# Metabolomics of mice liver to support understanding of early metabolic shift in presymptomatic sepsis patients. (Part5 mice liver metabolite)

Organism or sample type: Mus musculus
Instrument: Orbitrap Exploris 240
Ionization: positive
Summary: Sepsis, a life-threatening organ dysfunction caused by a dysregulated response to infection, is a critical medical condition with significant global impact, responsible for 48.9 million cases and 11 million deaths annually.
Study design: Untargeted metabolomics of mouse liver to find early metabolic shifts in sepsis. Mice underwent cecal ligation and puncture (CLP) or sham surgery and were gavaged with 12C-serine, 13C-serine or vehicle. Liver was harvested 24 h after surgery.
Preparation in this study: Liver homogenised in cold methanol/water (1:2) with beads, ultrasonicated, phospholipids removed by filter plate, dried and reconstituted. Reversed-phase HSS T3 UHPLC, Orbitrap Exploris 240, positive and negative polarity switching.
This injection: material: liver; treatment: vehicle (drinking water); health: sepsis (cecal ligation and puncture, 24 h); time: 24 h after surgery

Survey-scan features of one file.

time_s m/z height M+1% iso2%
679 481.890 7.0e4 - -
680 483.409 7.4e4 - -
681 660.308 8.9e5 32 -
681 644.395 2.3e5 65 -
681 600.369 1.8e5 60 -
681 349.237 1.5e5 - -
681 223.169 9.6e4 - -
681 415.211 7.9e4 - -
681 311.257 7.5e4 - -
681 199.133 7.0e4 - -
681 698.264 9.2e5 - -
681 426.324 1.4e5 - -
681 624.236 7.3e4 - -
682 478.368 7.6e4 - -
683 790.588 1.7e5 - -
683 206.089 8.9e4 - -
683 404.311 1.1e5 - -
683 595.372 9.4e4 - -
684 189.112 8.4e4 - -
684 193.143 7.9e4 - -
684 267.231 7.4e4 - -
684 72.044 7.1e4 - -
685 746.562 2.8e5 39 -
685 684.297 1.2e5 - -
685 289.274 2.2e5 - -
685 631.392 7.6e4 - -
686 703.540 1.8e5 - -
686 187.133 7.4e4 - -
686 174.962 7.1e4 - -
687 253.180 8.5e4 - -
688 702.536 4.4e5 - -
688 691.350 1.2e5 - -
688 267.268 8.0e4 - -
688 136.990 7.8e4 - -
688 331.889 7.8e4 - -
688 131.070 7.1e4 - -
688 579.361 7.0e4 - -
689 658.510 6.5e5 34 -
689 670.234 1.1e5 - -
689 327.078 8.2e4 - -
689 258.215 7.2e4 - -
689 87.077 2.3e5 - -
689 587.868 9.6e4 - -
689 99.044 8.9e4 - -
689 469.296 8.8e4 - -
689 491.309 8.2e4 - -
689 285.298 7.9e4 - -
689 296.899 7.5e4 - -
690 553.408 5.2e5 31 -
690 549.455 8.4e4 - -
690 495.224 7.9e4 - -
690 123.055 7.2e4 - -
690 267.231 7.0e4 - -
691 614.484 7.9e5 36 -
691 469.329 8.7e4 - -
691 277.180 8.6e4 - -
691 99.080 8.5e4 - -
691 121.101 7.6e4 - -
691 565.855 1.1e5 - -
691 631.392 7.5e4 - -
691 556.442 7.1e4 - -
692 294.920 3.3e5 - -
692 471.796 1.8e5 - -
692 609.380 1.1e5 - -
692 472.780 8.4e4 - -
692 543.841 7.9e4 - -
692 213.160 7.7e4 - -
693 70.073 7.4e4 - -
693 570.458 9.1e5 - -
693 747.566 8.5e4 - -
693 139.112 8.3e4 - -
693 88.022 7.9e4 - -
693 551.345 7.8e4 - -
693 163.075 7.4e4 - -
694 84.044 7.9e4 - -
694 213.185 7.6e4 - -
694 319.284 7.2e4 - -
695 243.195 8.0e4 - -
695 98.079 7.6e4 - -
695 649.303 7.3e4 - -
695 571.461 2.9e5 - -
695 548.452 2.3e5 - -
695 700.264 1.3e5 - -
696 522.355 1.6e5 - -
696 477.301 9.5e4 - -
696 187.096 7.0e4 - -
697 482.405 8.5e5 33 -
697 365.303 7.2e4 - -
697 125.032 8.3e4 - -
697 197.154 7.8e4 - -
697 89.964 7.1e4 - -
698 371.363 2.7e5 30 -
698 199.133 7.0e4 - -
699 438.379 6.0e5 - -
699 255.232 4.1e5 21 -
699 340.358 1.9e5 - -
699 237.221 1.5e5 - -
699 143.070 8.7e4 - -
699 109.065 8.2e4 - -
699 144.983 8.2e4 - -
700 272.258 2.3e5 - -
700 183.138 7.7e4 - -
700 313.310 7.2e4 - -
700 587.868 7.2e4 - -
700 394.353 2.8e5 - -
700 277.214 1.3e5 - -
700 339.251 1.1e5 - -
700 564.359 8.2e4 - -
701 315.253 5.1e5 21 -
701 215.126 7.1e4 - -
701 181.987 7.0e4 - -
702 469.296 8.7e4 - -
702 85.101 8.0e4 - -
702 184.133 8.0e4 - -
702 284.331 7.7e4 - -
702 746.562 2.7e5 40 -
702 377.326 1.5e5 - -
702 129.091 9.3e4 - -
702 253.143 7.5e4 - -
703 587.366 1.1e5 - -
703 200.128 9.9e4 - -
704 609.881 1.0e5 - -
704 449.360 1.0e5 - -
704 444.405 8.4e4 - -
704 834.596 7.1e4 - -
704 402.358 1.0e5 - -
704 428.381 8.0e4 - -
704 89.964 7.0e4 - -
705 703.540 1.9e5 - -
705 285.298 7.1e4 - -
706 554.176 4.9e5 54 33
706 371.101 2.6e5 35 -
706 393.298 2.5e5 - -
706 270.315 1.3e5 - -
706 537.150 1.1e5 - -
706 388.342 8.6e4 - -
706 337.272 8.1e4 - -
707 190.988 8.5e4 - -
708 311.164 1.1e5 - -
708 565.855 9.0e4 - -
708 154.123 8.8e4 - -
708 269.211 7.3e4 - -
708 495.224 7.2e4 - -
708 659.513 2.2e5 - -
708 649.303 8.6e4 - -
709 294.920 3.8e5 - -
709 517.778 8.6e4 - -
709 125.032 6.9e4 - -
710 631.392 7.9e4 - -
710 430.389 7.5e5 28 -
710 614.484 7.5e5 33 -
710 427.378 2.5e5 - -
710 369.384 2.4e5 - -
710 470.812 1.8e5 - -
710 114.066 7.4e4 - -
710 253.946 7.0e4 - -
711 271.206 1.1e5 - -
711 730.531 1.0e5 - -
711 503.799 8.0e4 - -
712 570.458 7.9e5 36 -
712 573.358 7.2e4 - -
712 113.096 8.1e4 - -
712 287.149 8.1e4 - -
714 223.169 8.4e4 - -
714 187.096 7.4e4 - -
714 526.431 7.8e5 39 -
714 127.075 7.7e4 - -
714 291.195 7.3e4 - -
714 150.112 7.1e4 - -
715 348.274 1.3e5 - -
715 441.298 1.1e5 - -
716 832.585 3.2e5 - -
716 377.229 2.5e5 - -
716 72.044 9.8e4 - -
716 258.214 8.4e4 - -
716 587.868 7.1e4 - -
716 482.405 7.8e5 27 -
716 491.309 9.7e4 - -
716 183.138 8.4e4 - -
717 686.504 1.8e5 - -
717 270.279 1.7e5 - -
717 834.592 8.2e4 - -
717 97.101 8.1e4 - -
718 642.479 2.2e5 - -
718 325.199 8.6e4 - -
718 359.243 8.3e4 - -
718 200.164 8.0e4 - -
718 303.253 7.4e4 - -
718 434.852 8.1e4 - -
718 123.055 7.4e4 - -
718 313.310 7.0e4 - -
719 503.822 5.7e5 - -
719 507.793 3.3e5 - -
719 521.773 2.8e5 - -
719 181.987 7.8e4 - -
719 327.078 7.7e4 - -
720 300.290 4.0e5 20 -
720 513.322 1.1e5 - -
720 322.271 8.5e4 - -
720 395.356 7.0e4 - -
720 388.394 2.3e5 - -
720 144.983 7.2e4 - -
721 598.453 3.1e5 - -
721 643.482 9.7e4 - -
721 253.142 8.0e4 - -
721 565.855 7.4e4 - -
722 533.280 1.5e5 - -
722 477.301 8.7e4 - -
722 469.295 8.1e4 - -
723 253.180 7.6e4 - -
723 291.195 7.4e4 - -
723 599.456 1.1e5 - -
723 513.416 8.1e4 - -
724 790.589 1.1e5 - -
724 535.335 8.4e4 - -
724 246.178 7.9e4 - -
724 495.224 7.2e4 - -
725 554.429 3.0e5 31 -
725 114.066 7.9e4 - -
725 573.359 7.6e4 - -
727 87.082 6.1e5 - -
727 746.563 1.1e5 - -
727 73.067 9.4e4 - -
727 285.298 7.9e4 - -
727 834.593 7.2e4 - -
727 388.342 1.5e5 - -
727 249.206 7.9e4 - -
728 521.828 7.3e4 - -
729 510.400 2.8e5 28 -
729 106.086 7.0e4 - -
729 125.032 7.1e4 - -
730 702.536 1.5e5 - -
730 619.527 8.2e4 - -
730 730.531 7.6e4 - -
731 538.539 8.7e4 - -
731 103.050 7.8e4 - -
731 153.127 7.4e4 - -
731 174.962 7.3e4 - -
731 477.301 7.0e4 - -
731 278.245 8.2e5 15 -
731 833.588 2.2e5 - -
731 658.510 2.1e5 38 -
732 189.112 8.6e4 - -
732 495.224 7.8e4 - -
732 246.862 7.2e4 - -
732 141.001 7.1e4 - -
733 466.374 2.0e5 - -
733 447.283 8.5e4 - -
733 213.185 7.7e4 - -
733 253.180 7.7e4 - -
733 139.112 7.2e4 - -
733 344.316 1.8e5 - -
733 267.230 1.1e5 - -
733 543.842 8.1e4 - -
734 614.484 2.3e5 36 -
734 188.128 9.0e4 - -
734 565.855 8.7e4 - -
735 686.505 1.4e5 - -
735 297.279 1.6e5 - -
735 197.117 7.6e4 - -
735 85.101 7.2e4 - -
736 337.272 1.2e5 - -
736 564.359 7.9e4 - -
736 491.309 7.8e4 - -
737 570.457 2.7e5 44 -
737 125.032 7.3e4 - -
738 481.890 8.3e4 - -
738 579.361 8.0e4 - -
738 319.284 7.8e4 - -
738 369.384 7.2e4 - -
738 380.337 7.0e4 - -
739 691.350 9.0e4 - -
739 287.258 7.4e4 - -
740 479.371 3.2e5 - -
740 642.479 1.8e5 - -
740 139.075 8.4e4 - -
740 192.008 7.4e4 - -
741 526.431 2.9e5 31 -
741 193.970 7.9e4 - -
741 489.315 7.1e4 - -
741 598.452 2.5e5 - -
741 422.348 1.2e5 - -
741 517.778 8.5e4 - -
741 121.101 8.0e4 - -
741 472.780 7.6e4 - -
742 482.405 3.1e5 31 -
742 474.415 1.0e5 - -
742 521.828 7.7e4 - -
742 543.842 7.2e4 - -
743 272.258 7.5e4 - -
743 127.112 7.3e4 - -
743 385.379 2.0e5 - -
743 189.112 7.7e4 - -
744 309.240 1.0e5 - -
744 599.456 8.1e4 - -
744 269.211 7.4e4 - -
745 331.284 5.7e5 22 -
745 313.274 5.3e5 23 -
745 438.379 3.3e5 - -
745 439.379 2.3e5 30 -
745 394.353 1.8e5 - -
745 369.240 1.2e5 - -
745 325.199 9.7e4 - -
745 289.274 3.1e5 20 -
746 427.303 2.2e5 - -
746 337.272 7.5e4 - -
746 244.191 7.3e4 - -
746 365.303 7.0e4 - -
747 377.326 1.2e5 - -
747 359.243 7.1e4 - -
747 480.374 1.0e5 - -
747 249.206 8.7e4 - -
747 387.310 8.5e4 - -
747 113.096 7.6e4 - -
748 554.429 2.5e5 34 -
748 350.327 2.0e5 - -
748 557.348 8.8e4 - -
748 285.298 8.6e4 - -
748 649.303 7.7e4 - -
749 333.300 2.4e5 - -
749 305.248 9.1e4 - -
749 348.275 2.4e5 - -
749 137.096 9.2e4 - -
749 197.154 8.6e4 - -
750 445.288 1.0e5 - -
750 481.817 1.0e5 - -
750 806.571 9.8e4 - -
750 521.829 7.5e4 - -
751 446.802 7.0e4 - -
752 97.101 7.5e4 - -
752 510.400 1.9e5 - -
752 163.075 8.6e4 - -
752 469.295 7.6e4 - -
753 760.581 1.0e5 - -
753 319.284 8.1e4 - -
754 518.813 7.0e4 - -
755 183.138 7.9e4 - -
755 546.488 7.6e4 - -
755 193.970 7.3e4 - -
755 601.374 7.0e4 - -
756 716.552 1.4e5 - -
756 269.211 7.0e4 - -
756 323.916 1.0e5 - -
757 447.282 7.2e4 - -
757 200.164 7.1e4 - -
758 503.822 3.9e5 - -
758 471.796 2.1e5 - -
758 483.816 1.7e5 - -
758 181.987 1.0e5 - -
758 131.070 8.9e4 - -
758 70.065 8.6e4 - -
758 233.175 8.1e4 - -
758 148.977 7.8e4 - -
758 70.073 7.6e4 - -
758 512.415 7.5e4 - -
758 600.698 7.4e4 - -
758 139.112 8.0e4 - -
759 144.983 7.1e4 - -
759 246.178 7.0e4 - -
760 193.122 7.3e4 - -
760 672.526 2.1e5 - -
760 187.096 7.5e4 - -
761 172.170 7.4e4 - -
762 347.125 7.0e4 - -
762 177.956 7.1e4 - -
763 628.499 2.8e5 44 -
763 579.361 7.3e4 - -
763 125.032 7.1e4 - -
763 215.126 7.1e4 - -
764 237.185 7.0e4 - -
765 619.527 7.2e4 - -
766 584.473 3.9e5 38 -
766 174.962 8.1e4 - -
766 85.101 7.7e4 - -
767 272.258 7.4e4 - -
768 285.221 1.2e5 - -
768 649.303 8.5e4 - -
768 513.322 7.6e4 - -
768 88.087 7.1e4 - -
769 491.309 7.5e4 - -
770 540.447 4.6e5 29 -
770 98.079 7.6e4 - -
770 434.852 7.3e4 - -
770 187.096 7.0e4 - -
771 127.112 8.1e4 - -
772 115.039 1.3e5 - -
772 496.421 4.7e5 30 -
772 494.173 9.8e4 - -
772 337.272 8.4e4 - -
772 143.070 8.3e4 - -
772 187.133 7.3e4 - -
773 230.183 8.2e4 - -
774 445.120 9.2e4 - -
774 331.889 7.7e4 - -
774 88.022 7.5e4 - -
774 631.392 7.3e4 - -
774 127.075 7.8e4 - -
774 512.416 7.0e4 - -
775 452.395 3.6e5 30 -
775 521.828 1.0e5 - -
